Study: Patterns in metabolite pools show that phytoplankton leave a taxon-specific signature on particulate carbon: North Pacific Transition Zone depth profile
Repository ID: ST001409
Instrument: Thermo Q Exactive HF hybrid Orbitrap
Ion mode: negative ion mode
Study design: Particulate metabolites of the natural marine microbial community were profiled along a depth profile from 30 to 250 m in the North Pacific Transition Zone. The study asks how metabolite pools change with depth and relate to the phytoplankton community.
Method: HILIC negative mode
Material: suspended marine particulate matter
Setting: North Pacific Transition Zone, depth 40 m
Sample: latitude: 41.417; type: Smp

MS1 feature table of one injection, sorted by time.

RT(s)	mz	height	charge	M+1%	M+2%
71	214.081	1.1e5	-	-	-
72	81.045	1.8e5	-	-	-
73	227.595	2.3e5	-	-	-
74	128.034	1.0e5	-	-	-
74	103.998	9.6e4	-	-	-
74	215.074	1.2e5	-	-	-
74	336.328	1.2e5	-	-	-
77	157.015	1.8e5	-	-	-
77	100.039	1.4e5	-	-	-
78	61.027	3.6e5	-	-	-
78	145.051	1.8e5	-	-	-
78	171.066	1.4e5	-	-	-
79	117.091	1.3e5	-	-	-
79	127.896	8.8e4	-	-	-
81	238.109	2.0e5	-	-	-
81	214.081	8.5e4	-	-	-
82	61.036	3.3e5	-	-	-
82	102.055	1.0e5	-	-	-
82	150.066	9.6e4	-	-	-
83	213.073	1.5e5	-	-	-
83	104.042	1.2e5	-	-	-
84	560.877	1.0e5	-	-	-
84	61.003	3.0e5	-	-	-
84	227.590	2.2e5	-	-	-
84	79.956	1.1e5	-	-	-
85	61.009	2.1e5	-	-	-
86	60.975	1.8e5	-	-	-
87	205.867	3.1e5	-	-	-
88	205.054	3.9e5	-	-	-
88	426.839	2.6e5	-	-	-
88	428.838	1.7e5	-	-	-
90	109.040	4.6e5	-	-	-
90	107.035	4.3e5	-	-	-
90	82.029	2.0e5	-	-	-
90	81.045	1.3e5	-	-	-
91	82.040	3.0e5	-	-	-
91	227.006	2.8e5	-	-	-
91	226.007	2.7e5	-	-	-
91	91.029	2.7e5	-	-	-
91	117.018	1.3e5	-	-	-
